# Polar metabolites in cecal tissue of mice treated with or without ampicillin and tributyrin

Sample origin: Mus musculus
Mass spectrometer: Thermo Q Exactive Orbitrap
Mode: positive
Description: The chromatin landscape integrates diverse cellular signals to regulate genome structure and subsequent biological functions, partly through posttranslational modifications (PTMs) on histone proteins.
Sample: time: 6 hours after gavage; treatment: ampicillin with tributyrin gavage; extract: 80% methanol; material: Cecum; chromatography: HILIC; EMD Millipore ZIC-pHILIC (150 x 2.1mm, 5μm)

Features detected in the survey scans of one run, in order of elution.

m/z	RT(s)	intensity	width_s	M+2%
266.070	885	6.0e4	9	-
288.119	885	6.0e4	11	-
563.126	886	3.0e5	15	7
632.216	886	2.2e5	13	8
571.112	886	1.0e5	13	-
778.182	886	8.4e4	13	-
541.148	886	6.1e4	13	-
177.100	887	6.2e5	19	-
255.107	887	1.5e5	17	-
97.028	887	1.3e5	9	-
194.058	887	1.2e5	15	-
58.065	887	1.1e5	9	-
245.104	887	8.3e4	13	-
351.199	887	7.0e4	13	-
473.120	887	2.2e5	15	-
720.232	887	1.4e5	15	-
592.256	887	1.3e5	13	-
585.108	887	7.5e4	15	-
452.044	887	6.9e4	17	-
538.161	887	5.9e4	17	-
434.187	889	3.3e5	17	-
115.086	889	3.2e5	17	-
417.160	889	2.0e5	15	-
198.085	889	1.8e5	19	-
250.092	889	1.6e5	22	-
158.092	889	1.6e5	17	-
140.038	889	1.5e5	11	-
374.067	889	1.2e5	15	-
253.111	889	9.8e4	20	-
145.049	889	8.7e4	11	-
317.096	889	6.8e4	17	-
695.134	889	2.4e5	13	6
460.183	889	9.2e4	17	-
520.224	889	7.2e4	19	-
214.059	891	2.0e5	19	-
343.124	891	1.6e5	19	-
325.113	891	1.5e5	24	-
163.060	891	1.2e5	38	-
85.028	891	1.1e5	24	-
160.073	891	1.1e5	18	-
127.039	891	9.8e4	17	-
420.163	891	8.9e4	34	-
200.103	891	8.9e4	17	-
338.342	891	7.1e4	47	-
172.097	891	6.5e4	38	-
298.040	891	6.3e4	11	-
251.070	893	3.5e5	13	-
72.984	893	3.5e5	17	-
180.087	893	1.9e5	34	-
298.097	893	1.8e5	24	-
244.191	893	1.2e5	53	-
241.155	893	1.2e5	57	-
142.086	893	7.5e4	49	-
233.113	893	6.9e4	11	-
137.046	893	5.8e4	24	-
443.135	893	1.6e5	23	-
523.148	893	1.2e5	11	-
192.050	895	1.7e5	15	-
144.066	895	1.4e5	26	-
256.166	895	9.4e4	30	-
286.114	895	8.3e4	19	-
177.039	895	8.0e4	15	-
323.698	895	7.6e4	13	-
318.177	895	6.9e4	11	-
149.074	895	5.7e4	9	-
655.155	895	1.3e5	11	7
724.245	895	1.1e5	11	10
205.082	896	7.2e5	15	-
204.087	896	2.5e5	17	-
269.114	896	9.9e4	19	-
137.065	896	8.5e4	38	-
503.188	897	1.8e5	15	-
450.178	897	1.3e5	13	-
444.172	897	6.4e4	21	-
650.208	897	5.6e4	21	-
292.156	898	3.8e5	21	-
233.059	898	2.0e5	15	-
206.048	898	1.9e5	11	-
162.021	898	1.2e5	8	-
175.083	898	8.6e4	11	-
279.150	898	7.9e4	11	-
191.111	898	7.6e4	42	-
122.071	898	6.5e4	11	-
637.159	899	2.4e5	11	8
653.127	899	8.8e4	13	16
655.311	899	6.2e4	13	-
276.119	900	7.4e5	13	10
179.049	900	6.7e5	15	-
76.022	900	2.8e5	13	-
370.134	900	1.7e5	23	-
187.133	900	1.2e5	42	-
137.610	900	9.3e4	13	-
92.071	900	8.2e4	11	-
247.166	900	7.5e4	19	-
100.021	900	6.1e4	8	-
126.066	900	5.9e4	19	-
448.122	901	1.5e5	19	-
425.044	902	2.0e5	15	-
124.999	902	1.7e5	8	-
291.160	902	1.3e5	13	-
